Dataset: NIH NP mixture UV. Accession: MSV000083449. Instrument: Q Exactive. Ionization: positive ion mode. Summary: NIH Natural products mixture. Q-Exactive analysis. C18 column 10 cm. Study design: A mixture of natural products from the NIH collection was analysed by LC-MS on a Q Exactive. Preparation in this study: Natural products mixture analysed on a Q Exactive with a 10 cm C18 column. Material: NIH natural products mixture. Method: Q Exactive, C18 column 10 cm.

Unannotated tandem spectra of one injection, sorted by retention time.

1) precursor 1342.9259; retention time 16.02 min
ms2 = {107.0790: 5, 152.8416: 4, 197.1278: 4, 251.0461: 5, 327.0781: 59, 383.1404: 50, 439.2028: 51, 495.2663: 100, 551.3280: 36, 607.3890: 45, 663.4542: 89, 1036.8040: 5, 1212.5535: 5, 1334.7831: 5}

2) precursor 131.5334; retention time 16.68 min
ms2 = {73.0287: 100, 74.0966: 5, 78.9989: 4, 88.0043: 100, 89.0021: 7, 90.9764: 3, 97.0096: 64, 100.0141: 2, 103.9555: 2, 106.0148: 4, 111.0201: 4, 115.9640: 29, 116.9720: 8, 121.9661: 37}

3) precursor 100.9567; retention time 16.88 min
ms2 = {70.0127: 5, 72.9374: 6, 79.0180: 26, 86.0036: 10, 87.0014: 11, 88.0231: 9, 89.0020: 100, 90.0006: 16, 90.9476: 6, 95.0088: 4, 96.0065: 4, 98.0072: 45, 99.0059: 9, 100.9567: 4}

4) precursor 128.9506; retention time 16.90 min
ms2 = {76.0017: 4, 77.0012: 16, 85.0069: 71, 86.0064: 100, 87.9559: 2, 88.9524: 3, 94.0121: 7, 95.0116: 9, 97.0153: 4, 105.9550: 3, 111.9683: 34, 118.9673: 10, 122.0191: 26, 123.9657: 3}

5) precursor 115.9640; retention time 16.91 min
ms2 = {72.0281: 9, 72.9374: 5, 74.0966: 4, 74.9314: 27, 74.9378: 100, 83.9938: 20, 90.9478: 5, 91.9996: 6, 92.9481: 95, 92.9990: 88, 102.0043: 4, 110.9586: 26, 115.9640: 34}

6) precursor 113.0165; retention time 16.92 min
ms2 = {71.9296: 33, 71.9405: 21, 72.9374: 100, 81.9960: 2, 89.0020: 7, 89.9508: 5, 90.0007: 24, 90.9477: 82, 91.0010: 9, 95.0604: 3, 98.0072: 4, 99.0060: 13, 108.9582: 27}

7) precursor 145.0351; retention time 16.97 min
ms2 = {97.0076: 11, 103.9555: 7, 121.9661: 100, 122.0191: 74, 145.0351: 3}

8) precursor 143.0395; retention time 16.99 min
ms2 = {70.0129: 19, 78.9974: 3, 79.0181: 100, 84.9598: 3, 88.0232: 35, 97.0076: 18, 102.0129: 3, 118.9674: 3, 120.0236: 46, 137.9709: 3}

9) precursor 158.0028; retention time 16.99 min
ms2 = {72.9374: 6, 78.9972: 11, 88.9685: 4, 90.9478: 6, 97.0077: 63, 106.9920: 34, 107.9505: 3, 125.0025: 100, 125.9610: 6, 128.9507: 16, 135.9453: 8, 146.9613: 18, 148.0185: 4, 153.9559: 8}

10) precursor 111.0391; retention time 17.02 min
ms2 = {70.9421: 5, 72.9374: 3, 77.9990: 4, 78.9990: 2, 79.0180: 3, 87.0042: 28, 88.0043: 100, 88.9524: 4, 89.0019: 5, 90.9477: 3, 97.0096: 42, 99.0135: 3}

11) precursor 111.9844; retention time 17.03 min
ms2 = {70.9421: 39, 71.9296: 13, 79.9964: 2, 88.0043: 11, 88.9524: 33, 89.0020: 100, 97.0097: 4, 98.0073: 46, 100.0109: 3, 106.9629: 13, 107.0127: 3}

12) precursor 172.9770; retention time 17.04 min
ms2 = {99.0033: 22, 107.9504: 9, 122.0192: 93, 123.9454: 8, 125.9610: 18, 128.9507: 11, 130.9665: 9, 131.9675: 10, 132.0036: 21, 146.9613: 11, 148.9771: 19, 149.9405: 15, 149.9793: 25, 150.0142: 100}

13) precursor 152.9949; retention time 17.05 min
ms2 = {70.9421: 84, 71.9296: 12, 88.0043: 7, 88.9524: 53, 89.0020: 40, 98.0073: 17, 100.0143: 5, 101.0111: 5, 106.9629: 16, 111.9683: 100, 117.9593: 8, 129.9789: 68, 130.9667: 9, 148.9770: 15}

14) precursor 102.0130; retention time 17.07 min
ms2 = {70.0129: 26, 74.9755: 4, 78.9973: 7, 79.0181: 100, 88.0232: 34, 97.0076: 47}

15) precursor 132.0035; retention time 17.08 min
ms2 = {72.9374: 25, 73.0287: 7, 88.0043: 100, 89.0020: 43, 90.9477: 21, 97.0096: 51, 98.0073: 22, 99.0033: 18, 108.9586: 6, 113.9638: 13, 115.9641: 23, 116.9722: 7, 117.9595: 9, 122.0192: 31}

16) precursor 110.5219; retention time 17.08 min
ms2 = {72.9374: 4, 77.9989: 19, 87.0041: 100, 88.0042: 14, 90.9477: 5, 96.0093: 5, 97.0095: 5, 108.9582: 3}

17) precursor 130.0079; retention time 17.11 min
ms2 = {71.9296: 8, 72.9374: 4, 77.9990: 16, 78.9972: 4, 86.0065: 7, 87.0041: 100, 88.9527: 4, 89.9399: 4, 96.0094: 7, 97.0077: 22, 107.9504: 10, 113.9637: 34, 120.0236: 5, 125.9610: 14}

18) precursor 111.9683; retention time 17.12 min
ms2 = {70.9421: 66, 71.9296: 21, 72.9375: 2, 77.0130: 3, 79.9969: 2, 88.0044: 11, 88.9524: 57, 89.0020: 100, 90.9475: 3, 97.0097: 5, 98.0073: 61, 100.0110: 3, 106.9628: 18, 111.9683: 10}

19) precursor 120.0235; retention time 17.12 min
ms2 = {76.9985: 9, 78.9307: 3, 78.9973: 15, 79.0214: 78, 86.0037: 38, 95.0089: 10, 96.9414: 2, 97.0077: 100, 102.0127: 8, 102.0914: 7, 120.0236: 96}

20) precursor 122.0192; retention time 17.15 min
ms2 = {70.0129: 28, 79.0181: 100, 88.0232: 37, 97.0077: 7, 122.0192: 23}

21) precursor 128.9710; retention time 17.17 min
ms2 = {70.9422: 22, 77.0015: 7, 85.0070: 59, 86.0065: 85, 87.9446: 29, 88.9525: 16, 95.0115: 8, 97.0078: 28, 105.9552: 70, 111.9683: 30, 118.9675: 6, 122.0192: 21, 123.9657: 100, 128.9712: 33}

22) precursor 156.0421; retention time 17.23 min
ms2 = {72.9374: 100, 73.9379: 47, 74.9379: 17, 90.9478: 68, 91.9482: 29, 108.9584: 20, 113.9637: 62, 114.9662: 61, 115.9642: 47, 131.9742: 46, 132.9765: 58, 133.9745: 20, 144.9660: 23, 156.0421: 92}

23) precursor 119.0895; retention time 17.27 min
ms2 = {78.9971: 3, 79.0216: 7, 91.0544: 1, 97.0076: 20, 100.8862: 1, 102.0131: 1, 119.0898: 100}

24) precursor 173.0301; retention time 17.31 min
ms2 = {71.9296: 13, 89.9399: 19, 99.0033: 27, 107.9504: 31, 108.9510: 12, 122.0193: 96, 125.9610: 43, 126.9614: 23, 130.9665: 24, 131.9674: 33, 132.0037: 19, 148.9771: 60, 149.9788: 70, 150.0142: 100}

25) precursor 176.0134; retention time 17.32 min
ms2 = {72.9374: 3, 78.9972: 7, 97.0077: 39, 106.9920: 33, 125.0025: 100, 125.9613: 3, 128.9511: 9, 135.9451: 4, 146.9617: 8, 148.0184: 6, 153.9564: 4, 158.0028: 18, 166.0294: 3, 176.0138: 10}

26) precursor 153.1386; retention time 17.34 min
ms2 = {70.9421: 32, 71.9297: 14, 71.9406: 7, 72.9374: 6, 88.9525: 23, 89.0021: 9, 98.0073: 5, 106.9629: 7, 111.9684: 44, 129.9789: 28, 130.9665: 7, 135.9453: 5, 148.9771: 17, 153.1387: 100}

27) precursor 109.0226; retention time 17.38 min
ms2 = {72.9375: 3, 74.9979: 5, 77.0013: 8, 77.9990: 13, 86.0065: 66, 87.0041: 100, 88.9523: 3, 90.9478: 4, 95.0118: 7, 96.0091: 10, 98.0137: 2}

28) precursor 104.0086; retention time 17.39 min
ms2 = {78.9972: 15, 81.0146: 3, 90.0195: 2, 97.0077: 100, 99.0032: 6}

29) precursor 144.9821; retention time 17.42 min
ms2 = {78.9973: 2, 97.0077: 15, 103.9556: 2, 121.9662: 33, 122.0192: 100}

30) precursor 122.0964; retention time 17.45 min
ms2 = {70.0129: 23, 78.9973: 5, 79.0181: 100, 88.0233: 41, 97.0077: 24, 99.0032: 5, 100.0243: 3, 104.0087: 2, 116.9664: 4, 122.0965: 24}

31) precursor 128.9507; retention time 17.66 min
ms2 = {70.9421: 20, 77.0014: 5, 81.9675: 4, 85.0070: 38, 86.0066: 29, 86.0260: 4, 87.9446: 24, 88.9525: 17, 95.0306: 4, 97.0072: 6, 105.9552: 65, 111.9685: 16, 122.0191: 11, 123.9657: 100}

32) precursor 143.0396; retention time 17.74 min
ms2 = {78.9972: 6, 79.0181: 12, 84.9598: 6, 88.0232: 5, 97.0077: 40, 102.0130: 5, 120.0236: 100, 143.0400: 2}

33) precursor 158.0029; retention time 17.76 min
ms2 = {72.9374: 5, 78.9972: 9, 88.9685: 3, 90.9478: 6, 97.0077: 59, 106.9920: 33, 125.0026: 100, 125.9610: 6, 128.9507: 12, 135.9454: 8, 146.9613: 14, 148.0186: 3, 153.9560: 6}

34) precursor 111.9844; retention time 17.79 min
ms2 = {70.0401: 6, 70.9421: 99, 71.9296: 30, 86.0182: 4, 88.0045: 5, 88.9524: 90, 89.0020: 100, 90.0041: 4, 96.8977: 4, 97.0095: 6, 98.0074: 71, 100.0107: 4, 106.9628: 28, 107.0125: 8}

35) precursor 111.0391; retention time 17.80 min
ms2 = {70.9421: 14, 72.9374: 3, 77.0131: 2, 77.9989: 5, 79.0182: 11, 87.0042: 34, 88.0044: 100, 88.9525: 10, 90.9478: 4, 96.0094: 4, 97.0096: 52, 99.0137: 5, 106.0150: 3, 106.9630: 5}

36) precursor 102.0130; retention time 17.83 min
ms2 = {70.0129: 18, 74.0968: 2, 74.9756: 2, 78.9972: 16, 79.0181: 80, 88.0232: 30, 97.0077: 100}

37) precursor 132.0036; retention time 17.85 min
ms2 = {72.9374: 100, 73.0287: 27, 88.0044: 74, 89.0020: 33, 90.9478: 85, 97.0096: 41, 98.0073: 23, 99.0033: 25, 108.9581: 28, 113.9637: 63, 115.9641: 17, 122.0192: 41, 125.9610: 13, 126.9615: 10}

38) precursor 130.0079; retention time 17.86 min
ms2 = {71.9296: 26, 72.9375: 7, 77.9989: 12, 78.9973: 12, 87.0041: 100, 88.9526: 11, 89.9399: 11, 90.9478: 6, 96.0093: 8, 97.0077: 85, 107.9504: 27, 113.9637: 32, 120.0237: 20, 125.9610: 32}

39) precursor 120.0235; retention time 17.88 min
ms2 = {76.9985: 4, 78.9973: 16, 79.0214: 35, 86.0037: 18, 95.0090: 5, 97.0077: 95, 102.0131: 8, 102.0914: 4, 120.0237: 100}

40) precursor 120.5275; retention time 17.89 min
ms2 = {76.9986: 7, 78.9973: 19, 79.0215: 46, 84.9600: 7, 86.0037: 23, 95.0090: 9, 97.0077: 100, 102.0132: 8, 102.0915: 3}

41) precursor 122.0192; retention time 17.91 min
ms2 = {70.0129: 23, 78.9971: 4, 79.0181: 100, 88.0233: 44, 97.0077: 20, 99.0035: 3, 116.9660: 4, 122.0193: 64}

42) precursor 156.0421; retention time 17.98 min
ms2 = {72.9375: 25, 73.9378: 11, 74.0967: 16, 90.9478: 18, 91.9482: 6, 113.9638: 19, 114.9651: 16, 115.9642: 19, 130.0628: 14, 131.9740: 11, 132.9760: 15, 133.9744: 8, 144.9658: 6, 156.0421: 100}
